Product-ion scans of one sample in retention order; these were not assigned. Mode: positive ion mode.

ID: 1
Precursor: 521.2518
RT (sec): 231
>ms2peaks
453.192 = 100
435.183 = 49
320.141 = 39
223.125 = 39
397.129 = 38
436.188 = 31
185.072 = 30
503.241 = 29
479.181 = 26
437.195 = 26
306.121 = 24
264.073 = 22
521.254 = 21
278.126 = 20
360.133 = 20
130.063 = 20
182.095 = 20
208.099 = 19

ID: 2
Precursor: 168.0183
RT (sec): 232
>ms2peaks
101.998 = 100
100.000 = 61
108.017 = 58
138.016 = 42
110.009 = 40
138.992 = 28
101.006 = 20
90.994 = 20
109.006 = 15
92.993 = 13
117.021 = 12
102.088 = 10
96.025 = 10
155.021 = 10
84.003 = 10
111.007 = 8
103.968 = 8
120.981 = 7

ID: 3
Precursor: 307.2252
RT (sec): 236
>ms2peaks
109.064 = 100
165.128 = 83
137.060 = 56
81.032 = 51
81.069 = 36
74.928 = 30
110.070 = 26
275.200 = 24
188.967 = 23
91.053 = 22
105.043 = 21
152.945 = 20
307.225 = 16
247.205 = 15
95.049 = 13
78.958 = 12
153.002 = 12
83.081 = 12

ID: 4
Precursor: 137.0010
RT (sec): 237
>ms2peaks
86.992 = 100
95.008 = 67
96.001 = 40
77.986 = 37
104.016 = 22
86.001 = 15
108.011 = 8
120.964 = 8
109.987 = 8
87.111 = 6
85.967 = 5
71.006 = 5
98.982 = 4
125.013 = 4
104.095 = 4
90.000 = 4
86.932 = 4
116.003 = 4

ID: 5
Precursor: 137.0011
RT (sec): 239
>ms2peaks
96.000 = 100
104.014 = 91
86.992 = 81
95.010 = 71
77.987 = 39
86.004 = 33
125.012 = 23
97.003 = 23
116.002 = 17
76.996 = 17
87.931 = 16
84.036 = 12
100.003 = 10
109.988 = 10
79.020 = 10
95.094 = 10
110.973 = 9
120.962 = 8

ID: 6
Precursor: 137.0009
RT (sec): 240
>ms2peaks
86.992 = 100
95.997 = 91
95.008 = 81
104.014 = 39
77.988 = 29
86.003 = 23
116.010 = 7
99.009 = 6
109.983 = 6
86.960 = 5
97.003 = 5
71.007 = 4
105.003 = 3
101.998 = 3
74.974 = 3
87.910 = 2

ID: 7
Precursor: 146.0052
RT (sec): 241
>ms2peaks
95.009 = 100
104.013 = 41
77.987 = 35
86.994 = 29
90.946 = 19
78.978 = 18
94.977 = 15
76.995 = 15
121.966 = 14
137.930 = 13
123.978 = 13
95.997 = 13
116.006 = 12
106.922 = 11
116.909 = 11
125.948 = 11
125.990 = 9
134.916 = 9

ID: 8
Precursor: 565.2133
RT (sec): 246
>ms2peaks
220.060 = 100
290.102 = 45
190.050 = 32
208.060 = 21
497.153 = 20
248.091 = 16
221.062 = 10
272.094 = 7
479.144 = 7
165.055 = 6
498.160 = 5
291.104 = 5
191.048 = 3
166.058 = 3
273.090 = 3
247.095 = 2
229.079 = 2
234.075 = 2

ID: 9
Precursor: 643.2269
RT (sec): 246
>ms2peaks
220.060 = 100
497.158 = 55
290.102 = 53
248.091 = 33
208.060 = 28
190.050 = 28
221.060 = 14
479.149 = 13
498.160 = 12
272.089 = 7
165.057 = 7
291.104 = 5
249.096 = 4
220.025 = 3
480.150 = 3
209.064 = 3
273.095 = 2
234.075 = 2

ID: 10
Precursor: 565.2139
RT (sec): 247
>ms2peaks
220.062 = 100
190.051 = 54
290.102 = 49
248.089 = 33
497.144 = 20
221.061 = 17
208.059 = 14
208.155 = 14
409.298 = 11
206.044 = 11
301.984 = 11
288.135 = 11
479.144 = 10
165.059 = 10
192.768 = 9
78.014 = 9
272.094 = 9
276.123 = 9

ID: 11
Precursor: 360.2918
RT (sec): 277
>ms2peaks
79.020 = 100
282.280 = 57
265.255 = 18
81.069 = 14
123.119 = 12
247.244 = 10
121.100 = 10
212.206 = 10
165.167 = 9
100.075 = 9
107.086 = 9
155.145 = 8
83.085 = 8
96.082 = 8
163.072 = 7
271.887 = 7
111.120 = 7
184.207 = 7

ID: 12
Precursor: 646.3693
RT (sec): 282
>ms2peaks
220.060 = 100
276.087 = 16
221.066 = 10
248.090 = 10
344.149 = 8
288.124 = 7
190.049 = 4
208.058 = 4
325.252 = 3
353.247 = 3

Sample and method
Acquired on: Maxis II HD Bruker q-TOF
Run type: standard
Study: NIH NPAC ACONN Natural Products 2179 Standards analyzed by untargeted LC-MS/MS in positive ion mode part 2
